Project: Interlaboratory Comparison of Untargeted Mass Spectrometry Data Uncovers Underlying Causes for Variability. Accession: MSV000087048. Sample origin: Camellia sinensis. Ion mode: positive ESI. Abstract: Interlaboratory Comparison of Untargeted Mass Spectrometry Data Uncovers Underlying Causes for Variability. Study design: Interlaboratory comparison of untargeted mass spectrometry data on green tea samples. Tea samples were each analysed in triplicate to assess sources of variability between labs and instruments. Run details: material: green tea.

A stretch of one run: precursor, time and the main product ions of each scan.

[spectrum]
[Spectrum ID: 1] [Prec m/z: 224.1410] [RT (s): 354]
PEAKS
79.054 | 475,
91.055 | 426,
93.071 | 2447,
100.113 | 702,
101.951 | 1333,
121.066 | 2225,
165.055 | 9999,
166.059 | 1029

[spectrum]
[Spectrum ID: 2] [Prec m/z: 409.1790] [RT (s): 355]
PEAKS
95.087 | 590,
135.122 | 679,
199.179 | 465,
224.136 | 428,
245.046 | 502,
256.977 | 539,
257.043 | 9999,
257.060 | 1863,
258.047 | 2575,
287.046 | 1000,
300.132 | 435,
307.675 | 539,
310.276 | 944,
312.959 | 435,
367.174 | 745

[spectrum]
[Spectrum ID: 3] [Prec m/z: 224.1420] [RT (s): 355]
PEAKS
60.082 | 568,
79.055 | 528,
93.070 | 3777,
100.113 | 1140,
101.951 | 1560,
121.066 | 2631,
122.069 | 586,
165.055 | 9999,
166.061 | 714,
182.963 | 472

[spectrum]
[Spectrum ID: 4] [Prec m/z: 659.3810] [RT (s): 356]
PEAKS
207.095 | 3388,
208.104 | 1089,
239.122 | 1810,
245.158 | 531,
249.179 | 418,
269.133 | 1545,
283.151 | 9999,
284.157 | 3029,
301.019 | 2167,
315.173 | 3244,
329.209 | 437,
345.190 | 1774,
359.205 | 2676,
420.335 | 620,
438.347 | 452,
453.341 | 548,
475.225 | 1424,
479.065 | 431,
537.130 | 1958,
541.438 | 445,
551.275 | 578,
577.118 | 478,
597.319 | 1252,
598.339 | 697,
659.375 | 693

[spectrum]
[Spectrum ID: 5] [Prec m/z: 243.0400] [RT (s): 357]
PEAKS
72.045 | 9999,
76.022 | 1331,
88.021 | 604,
133.053 | 1305,
136.022 | 1218,
149.030 | 1754,
150.001 | 647,
153.979 | 6977,
154.985 | 1381,
155.975 | 880,
162.080 | 4571,
163.086 | 981,
164.040 | 3313,
178.056 | 883,
179.064 | 8665,
180.067 | 991,
194.053 | 741,
195.059 | 4006,
196.061 | 514,
197.968 | 901,
225.016 | 1103

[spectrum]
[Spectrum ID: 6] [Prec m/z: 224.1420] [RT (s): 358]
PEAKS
58.065 | 544,
79.055 | 1029,
91.055 | 539,
93.070 | 3177,
94.076 | 463,
97.968 | 513,
100.112 | 758,
101.950 | 2228,
119.049 | 902,
121.066 | 3609,
165.055 | 9999,
166.061 | 1575

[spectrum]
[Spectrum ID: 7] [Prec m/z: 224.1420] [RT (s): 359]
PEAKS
79.055 | 904,
93.070 | 3688,
100.112 | 710,
101.951 | 1838,
121.066 | 2977,
165.056 | 9999,
166.059 | 1263

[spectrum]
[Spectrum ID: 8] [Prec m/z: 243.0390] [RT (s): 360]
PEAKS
72.043 | 9999,
76.021 | 1746,
88.022 | 1055,
114.956 | 1266,
118.925 | 1343,
119.052 | 2103,
124.078 | 1189,
124.089 | 1178,
131.058 | 972,
133.058 | 1142,
142.904 | 1096,
143.053 | 1449,
143.974 | 1134,
149.026 | 950,
153.978 | 5849,
155.974 | 954,
161.983 | 3288,
162.078 | 5213,
163.034 | 1025,
163.144 | 1467,
164.039 | 2868,
165.046 | 1167,
171.108 | 1096,
178.062 | 1459,
179.062 | 9763,
179.075 | 1419,
181.059 | 2085,
183.910 | 2600,
185.912 | 1043,
192.996 | 1644,
194.049 | 1979,
195.061 | 4713,
196.062 | 1019,
201.246 | 1096,
206.147 | 1909,
225.015 | 1202

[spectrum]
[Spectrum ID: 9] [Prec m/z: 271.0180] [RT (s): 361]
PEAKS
72.045 | 9999,
165.979 | 695,
225.946 | 1099

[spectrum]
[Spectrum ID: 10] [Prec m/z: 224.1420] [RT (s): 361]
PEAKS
79.055 | 704,
93.071 | 2827,
100.115 | 871,
101.949 | 1038,
119.052 | 581,
121.065 | 2813,
165.056 | 9999,
166.058 | 1261

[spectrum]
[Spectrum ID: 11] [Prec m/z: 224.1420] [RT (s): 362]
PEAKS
79.055 | 952,
93.071 | 3348,
100.111 | 621,
101.951 | 1175,
119.050 | 491,
121.066 | 2864,
165.056 | 9999,
166.060 | 1237

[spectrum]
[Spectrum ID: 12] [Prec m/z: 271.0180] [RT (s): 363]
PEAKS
72.045 | 9999,
119.051 | 630,
153.139 | 513,
153.179 | 420,
155.033 | 490,
165.980 | 705,
187.158 | 478,
191.071 | 426,
192.923 | 552,
213.983 | 635,
225.945 | 1510

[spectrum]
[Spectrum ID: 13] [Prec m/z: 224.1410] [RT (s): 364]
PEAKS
58.065 | 459,
60.080 | 422,
79.055 | 785,
93.070 | 3427,
100.110 | 493,
101.951 | 2039,
119.050 | 517,
121.066 | 2895,
122.069 | 468,
165.056 | 9999,
166.057 | 824

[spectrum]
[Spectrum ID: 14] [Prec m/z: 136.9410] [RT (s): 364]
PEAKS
80.974 | 1769,
98.963 | 2120,
98.985 | 9999

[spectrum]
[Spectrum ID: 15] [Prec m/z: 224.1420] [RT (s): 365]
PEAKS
79.054 | 1285,
93.070 | 3260,
99.964 | 542,
100.111 | 559,
101.949 | 1473,
121.066 | 2935,
165.055 | 9999,
166.060 | 810,
182.964 | 481

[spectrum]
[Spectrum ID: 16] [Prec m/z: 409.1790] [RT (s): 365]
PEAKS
245.038 | 702,
246.979 | 566,
257.046 | 9999,
257.084 | 444,
258.032 | 410,
258.048 | 1223,
259.056 | 444,
287.054 | 786,
288.057 | 707,
289.099 | 1081,
335.310 | 429,
371.167 | 428

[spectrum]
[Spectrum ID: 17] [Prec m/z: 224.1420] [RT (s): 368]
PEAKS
79.054 | 677,
93.070 | 2742,
100.112 | 590,
101.950 | 1631,
121.066 | 3240,
137.962 | 483,
142.978 | 498,
165.055 | 9999,
166.059 | 1236

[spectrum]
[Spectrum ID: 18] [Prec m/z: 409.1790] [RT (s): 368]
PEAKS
155.107 | 588,
159.081 | 893,
201.168 | 796,
234.908 | 596,
255.115 | 834,
257.045 | 9999,
257.184 | 506,
258.047 | 923,
287.150 | 447,
288.038 | 467,
288.059 | 429,
289.107 | 692,
310.272 | 504,
368.404 | 543,
371.160 | 655,
398.183 | 640,
399.176 | 432

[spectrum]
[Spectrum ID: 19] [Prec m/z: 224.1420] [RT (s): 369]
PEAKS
79.055 | 842,
93.070 | 2823,
100.113 | 486,
101.949 | 904,
121.065 | 2180,
122.068 | 477,
165.055 | 9999,
166.060 | 963

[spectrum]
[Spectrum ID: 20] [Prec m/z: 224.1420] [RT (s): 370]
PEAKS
79.054 | 561,
91.057 | 452,
93.071 | 3346,
100.113 | 736,
101.951 | 1602,
121.066 | 2792,
165.055 | 9999,
166.058 | 1235

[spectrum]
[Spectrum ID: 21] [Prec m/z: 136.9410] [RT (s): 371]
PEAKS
80.975 | 1788,
93.068 | 493,
98.962 | 2438,
98.985 | 9999

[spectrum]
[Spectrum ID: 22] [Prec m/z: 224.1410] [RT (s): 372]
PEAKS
79.055 | 644,
93.071 | 2891,
100.114 | 554,
101.950 | 1497,
119.050 | 494,
121.066 | 2405,
165.055 | 9999,
166.058 | 1015

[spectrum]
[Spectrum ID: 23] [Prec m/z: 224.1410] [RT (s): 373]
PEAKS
58.065 | 555,
60.081 | 531,
79.054 | 545,
93.071 | 3067,
100.112 | 918,
101.951 | 1489,
121.066 | 3486,
165.056 | 9999,
166.060 | 1114

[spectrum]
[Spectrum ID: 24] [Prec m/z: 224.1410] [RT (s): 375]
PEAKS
79.054 | 688,
93.071 | 3949,
100.114 | 572,
101.950 | 1404,
119.050 | 608,
121.066 | 3148,
165.056 | 9999,
166.060 | 819

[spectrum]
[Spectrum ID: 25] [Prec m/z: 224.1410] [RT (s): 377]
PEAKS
79.056 | 587,
91.054 | 437,
93.071 | 2826,
94.074 | 556,
101.951 | 1330,
119.049 | 425,
121.066 | 3046,
165.056 | 9999,
166.060 | 1131

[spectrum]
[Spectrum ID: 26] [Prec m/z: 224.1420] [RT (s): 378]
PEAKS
79.056 | 742,
93.070 | 2854,
100.114 | 461,
101.949 | 1730,
121.064 | 2421,
165.055 | 9999,
166.057 | 897

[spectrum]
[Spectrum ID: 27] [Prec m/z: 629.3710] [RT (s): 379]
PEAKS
177.087 | 848,
207.100 | 2888,
283.152 | 9999,
284.153 | 1553,
315.177 | 1539

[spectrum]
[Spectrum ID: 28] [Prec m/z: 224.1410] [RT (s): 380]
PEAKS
79.054 | 685,
93.071 | 4327,
100.114 | 527,
101.951 | 1397,
119.052 | 475,
121.065 | 3270,
165.056 | 9999,
166.059 | 685,
182.962 | 402

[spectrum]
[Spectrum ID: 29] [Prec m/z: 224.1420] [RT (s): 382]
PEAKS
79.055 | 1061,
91.054 | 574,
93.071 | 4146,
100.113 | 460,
101.950 | 1388,
121.066 | 3373,
165.055 | 9999,
166.062 | 1041

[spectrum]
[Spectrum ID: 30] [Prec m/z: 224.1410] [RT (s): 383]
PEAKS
79.055 | 800,
93.071 | 3587,
101.951 | 1534,
121.066 | 2906,
165.055 | 9999,
166.060 | 959

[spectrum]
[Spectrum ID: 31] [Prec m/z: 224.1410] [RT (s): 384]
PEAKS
79.055 | 639,
93.070 | 3073,
101.951 | 1407,
121.066 | 2360,
165.055 | 9999,
166.058 | 984

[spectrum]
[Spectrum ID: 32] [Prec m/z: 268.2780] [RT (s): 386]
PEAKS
72.043 | 1863,
83.087 | 1922,
85.062 | 1181,
85.099 | 1522,
88.022 | 1401,
88.073 | 1041,
95.088 | 981,
97.102 | 861,
99.041 | 881,
100.116 | 801,
107.089 | 1401,
111.117 | 821,
113.057 | 1281,
113.096 | 1242,
119.051 | 9999,
119.087 | 2003,
120.055 | 2782,
133.104 | 1302,
134.107 | 921,
136.929 | 1181,
141.023 | 921,
141.095 | 1181,
144.123 | 961,
145.100 | 2022,
157.892 | 1001,
165.084 | 961,
167.095 | 1021,
178.049 | 1742,
183.141 | 861,
197.106 | 881,
226.247 | 941,
229.163 | 981,
230.056 | 861,
230.246 | 1882,
254.252 | 881,
255.231 | 1723

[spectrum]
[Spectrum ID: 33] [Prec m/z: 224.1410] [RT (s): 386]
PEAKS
79.055 | 855,
93.071 | 3790,
100.112 | 568,
101.950 | 1459,
119.050 | 567,
121.064 | 2582,
165.055 | 9999,
166.059 | 976,
186.191 | 411

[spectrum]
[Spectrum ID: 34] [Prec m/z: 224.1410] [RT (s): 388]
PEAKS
79.054 | 580,
93.071 | 3738,
101.951 | 1514,
119.051 | 431,
121.065 | 2846,
165.056 | 9999,
166.058 | 1187,
182.959 | 455

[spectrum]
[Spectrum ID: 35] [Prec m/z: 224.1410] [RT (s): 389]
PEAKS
60.081 | 408,
79.055 | 714,
93.071 | 3007,
100.113 | 404,
101.950 | 1221,
121.065 | 2353,
165.055 | 9999,
166.058 | 904

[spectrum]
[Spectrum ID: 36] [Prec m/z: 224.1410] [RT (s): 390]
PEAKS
79.054 | 1086,
93.071 | 3128,
100.111 | 426,
101.952 | 1162,
119.048 | 540,
121.066 | 3137,
137.966 | 428,
165.054 | 9999,
166.060 | 1243

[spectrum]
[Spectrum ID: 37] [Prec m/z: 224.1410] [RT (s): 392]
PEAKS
79.054 | 732,
93.070 | 3309,
100.114 | 748,
101.951 | 1264,
121.065 | 2642,
165.055 | 9999,
166.059 | 1691

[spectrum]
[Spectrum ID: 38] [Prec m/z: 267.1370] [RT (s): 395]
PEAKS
91.055 | 447,
95.084 | 761,
119.050 | 9999,
120.055 | 1052,
137.059 | 410

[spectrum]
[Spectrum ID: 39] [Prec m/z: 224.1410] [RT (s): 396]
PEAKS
60.079 | 511,
79.054 | 561,
93.071 | 3300,
100.112 | 710,
101.951 | 1810,
102.928 | 468,
119.050 | 407,
121.066 | 2883,
165.055 | 9999,
166.059 | 894

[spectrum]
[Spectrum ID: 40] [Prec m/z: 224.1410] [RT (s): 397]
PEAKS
58.066 | 562,
79.054 | 677,
93.070 | 3216,
100.116 | 453,
101.951 | 1811,
121.065 | 2553,
122.067 | 560,
141.127 | 408,
165.056 | 9999,
166.057 | 696,
171.118 | 461
